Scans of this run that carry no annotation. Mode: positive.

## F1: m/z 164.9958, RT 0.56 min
51.0191 12
53.0189 4
56.9589 49
60.9505 18
63.0145 3
65.0288 5
66.0108 4
67.0102 6
68.9686 16
72.9264 11
81.9504 100
83.9447 6

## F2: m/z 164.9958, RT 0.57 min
50.0103 3
51.0145 29
52.0138 11
53.0330 8
54.0305 7
55.0093 13
56.9571 48
65.0309 18
66.0133 11
66.0235 10
66.0383 10
67.0454 3
68.0295 6
77.0306 28
80.0379 16
81.9497 100
82.9494 5

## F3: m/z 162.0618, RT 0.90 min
50.0107 14
51.0006 16
51.0124 55
51.9842 15
52.0057 53
52.0198 18
53.0265 12
55.0047 19
62.0027 9
63.0098 100
64.0105 15
65.0231 28
66.0066 22
66.0210 10
67.0150 19
77.0215 22
78.0170 25
79.0104 16
79.0238 17
89.0202 10
93.0213 20
122.0397 10

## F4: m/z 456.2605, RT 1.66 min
107.0591 26
130.0645 39
167.0746 14
191.0685 13
192.0765 25
204.0775 100
205.0863 63
206.0894 22
219.0902 14
283.1182 13
293.1065 33
294.1057 20
295.1230 59
296.1279 58
297.1338 14
308.1148 15
309.1254 17
310.1313 45
311.1374 39
336.1504 14
337.1537 22
338.1588 28

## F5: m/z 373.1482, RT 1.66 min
66.0372 43
69.0496 54
70.0586 50
75.0200 45
77.0366 28
79.0509 79
81.0548 58
105.0306 41
112.8989 24
117.0551 99
127.0535 46
130.0765 72
133.9019 100
156.9724 19
158.0023 71
168.0045 35
197.0601 47
210.0077 36
260.1066 46
270.1008 59
284.1495 93
285.0985 30

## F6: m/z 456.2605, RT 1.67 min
103.0516 18
107.0582 66
130.0627 64
180.0813 23
192.0795 34
193.0828 36
204.0799 100
205.0838 88
206.0891 19
293.1034 49
294.1104 32
295.1187 46
296.1244 73
297.1406 24
298.1368 20
310.1318 74
311.1315 39
312.1383 26
323.1424 21
324.1461 28
337.1554 21
338.1597 40

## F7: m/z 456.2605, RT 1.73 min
80.0474 14
107.0593 100
118.0621 15
130.0627 28
133.0761 16
167.0692 14
180.0811 18
192.0783 19
204.0780 73
205.0854 56
206.0926 28
219.0887 22
293.1029 20
295.1167 33
296.1252 39
308.1111 15
310.1316 31
311.1381 46
312.1427 34
324.1444 18
337.1552 13
338.1600 17

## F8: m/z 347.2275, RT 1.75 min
53.0018 19
55.0194 27
55.0511 53
67.0534 100
79.0370 47
80.0460 26
81.0729 52
91.0548 25
93.0485 51
117.0513 20
121.0616 45
134.0542 26
139.0511 34
144.0382 40
161.0693 59
191.0178 39
205.0928 75
206.0768 40
219.0785 29
258.1088 33
270.0993 30
306.0933 47

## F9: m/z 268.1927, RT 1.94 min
51.0153 11
53.0313 11
65.0301 38
66.0381 23
77.0295 86
80.0395 33
91.0434 26
92.0405 9
93.0497 12
104.0375 8
107.0479 14
115.0392 17
117.0420 16
118.0511 80
128.0430 18
129.0518 20
139.0367 14
141.0387 7
166.0483 17
167.0523 100
168.0588 41
183.0695 21

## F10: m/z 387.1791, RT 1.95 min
51.0152 3
53.0314 3
55.0478 5
77.0298 49
78.0333 4
79.0453 40
86.0497 4
91.0440 17
103.0433 24
105.0588 100
106.0599 7
123.0311 2
129.0399 4
183.0764 2

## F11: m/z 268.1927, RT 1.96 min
51.0222 25
66.0461 27
67.0500 14
77.0375 44
80.0475 21
91.0535 53
92.0568 23
107.0584 28
117.0584 29
118.0639 100
128.0585 23
129.0725 14
132.0669 13
139.0523 18
140.0492 14
154.0633 27
166.0628 22
167.0715 61
168.0752 54
169.0784 21
182.0961 15
183.0885 26

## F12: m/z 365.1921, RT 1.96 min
67.0505 21
77.0361 55
80.0075 44
91.0580 21
93.0555 45
102.0413 17
105.0672 100
119.0651 39
132.0716 11
133.0469 22
144.0791 16
152.0513 26
165.0141 15
166.0245 18
169.0443 12
194.0898 15
205.0916 54
205.1305 3

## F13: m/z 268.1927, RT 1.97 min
52.0279 18
65.0361 37
66.0465 66
77.0377 70
80.0477 25
89.0377 35
91.0536 45
106.0640 23
107.0551 37
115.0528 25
116.0582 23
117.0546 25
118.0661 100
139.0515 20
140.0561 36
141.0456 18
143.0706 14
165.0715 14
166.0598 25
167.0721 65
168.0790 81
182.0907 15

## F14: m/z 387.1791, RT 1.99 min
51.0160 4
77.0305 38
78.0313 2
79.0449 33
80.0464 3
91.0431 9
103.0425 18
105.0580 100
106.0630 8

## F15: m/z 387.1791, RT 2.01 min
51.0161 5
65.0290 4
69.0263 3
77.0299 55
79.0453 37
80.0471 6
91.0440 9
93.0591 7
103.0423 18
105.0580 100
106.0621 8

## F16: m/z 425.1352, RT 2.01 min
55.0469 52
58.0595 37
68.0512 96
70.0541 35
72.0357 30
72.0699 21
77.0294 35
110.9755 31
120.9537 24
156.0624 67
178.0534 36
318.1499 100

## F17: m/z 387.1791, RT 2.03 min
51.0193 2
65.0317 2
69.0270 2
77.0300 47
78.0346 4
79.0454 47
91.0428 12
93.0594 2
103.0424 20
104.0474 4
105.0579 100
106.0617 2

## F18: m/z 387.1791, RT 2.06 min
51.0194 4
53.0324 3
65.0309 5
74.0513 2
77.0298 48
78.0321 4
79.0453 51
80.0472 4
91.0436 6
93.0588 3
103.0426 15
104.0459 2
105.0586 100
106.0605 8

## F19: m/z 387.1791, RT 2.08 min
53.0331 2
66.0399 2
77.0289 47
79.0442 43
91.0429 4
103.0413 22
104.0484 3
105.0580 100
106.0603 13
119.0352 3

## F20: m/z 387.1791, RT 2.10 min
51.0167 3
53.0312 3
65.0310 3
77.0298 55
78.0350 2
79.0454 57
80.0465 11
103.0417 26
105.0580 100
106.0612 11

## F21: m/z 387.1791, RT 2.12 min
51.0154 10
65.0319 5
77.0309 34
78.0344 3
79.0449 35
80.0493 7
91.0434 8
103.0437 10
104.0450 4
105.0585 100
106.0609 10
142.0645 2
150.0421 2
184.0898 2
206.0574 3

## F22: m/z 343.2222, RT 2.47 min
55.0316 77
59.0229 33
67.0229 23
69.0019 49
77.0079 57
79.0231 80
81.0349 100
84.0171 22
87.0067 22
91.0160 73
95.0495 26
103.0080 60
105.0226 14
106.0355 38
107.0158 21
141.0114 47
143.0275 15
169.0198 26
185.0377 23
195.0157 24
273.0166 29
301.0450 25

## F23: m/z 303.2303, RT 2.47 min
51.0010 22
53.0144 10
54.0201 15
55.0317 97
59.0222 10
65.0114 28
67.0260 76
77.0063 75
78.0110 22
79.0215 100
81.0378 18
91.0183 72
92.0178 13
93.0313 13
95.0437 17
103.0082 18
105.0263 15
115.0053 29
117.0194 14
120.0358 10
131.0311 15
166.0131 16

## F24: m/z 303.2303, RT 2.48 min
55.0313 100
56.0341 16
57.0393 10
65.0120 39
67.0270 31
69.0423 11
77.0064 40
79.0211 53
81.0354 15
91.0174 44
92.0226 16
93.0317 24
103.0122 9
105.0271 26
115.0062 15
117.0176 7
119.0383 15
121.0514 6
129.0167 11
131.0279 6
141.0097 16
142.0178 9

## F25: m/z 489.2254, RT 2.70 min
77.0372 15
79.0530 14
91.0543 7
103.0532 5
105.0694 100
106.0726 8
119.0481 6

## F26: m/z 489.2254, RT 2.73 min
77.0399 16
79.0541 16
81.0702 2
89.0365 2
91.0530 16
103.0519 6
105.0695 100
106.0706 20
119.0491 7
119.0880 2
130.0609 2
177.0640 3
470.9193 2

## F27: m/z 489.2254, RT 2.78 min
53.0375 2
57.0321 3
69.0666 2
77.0382 16
79.0540 16
81.0696 2
85.0230 2
91.0529 7
93.0646 2
103.0518 6
104.0596 2
105.0687 100
106.0726 7
108.0514 2
119.0465 3
126.0880 3
128.0591 4
185.1221 2
204.1461 3
221.0642 2
224.0395 3

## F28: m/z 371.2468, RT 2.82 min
157.0893 13
158.0931 7
182.0953 7
184.1104 8
198.1299 2
325.1672 8
326.1681 3
339.1838 100
340.1873 29
341.1928 5
356.2250 2

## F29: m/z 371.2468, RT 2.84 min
69.0682 8
77.0373 6
91.0515 4
114.9141 4
144.0761 3
157.0858 25
158.0911 17
167.0671 3
169.1063 3
182.0950 25
183.1019 6
184.1093 29
198.1250 4
206.9899 3
258.1296 4
296.1271 5
296.1530 6
324.1677 9
325.1645 17
339.1834 100
340.1849 37
341.1859 7

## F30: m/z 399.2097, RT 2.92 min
51.9398 10
55.0147 9
57.0689 100
58.0725 20
69.0267 11
69.0664 15
73.0247 20
95.0834 10
105.0715 9
115.0547 5
118.0639 8
132.0855 6
159.0992 13
171.1004 7
185.1122 6
187.1075 5
198.1196 4
212.0659 13
212.1379 6
218.0858 6
286.1046 4
325.1531 4

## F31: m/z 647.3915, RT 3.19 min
55.0527 4
56.0578 4
57.0689 100
58.0718 7
77.0354 4
83.0845 3
91.0522 14
105.0673 6
106.0722 4
113.0783 3
114.0891 5
119.0845 4
120.0864 3
133.0954 5
145.0976 3
147.1161 29
148.1207 8
159.0194 5
235.0474 25
235.0583 18
291.1154 5
572.1913 4

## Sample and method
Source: Antarctic bacteria
MS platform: Agilent QTOF
Medium: ISP2
Dataset: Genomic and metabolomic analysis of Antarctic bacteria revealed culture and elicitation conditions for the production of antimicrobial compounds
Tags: Metabolome, Antarctic, Bacteria
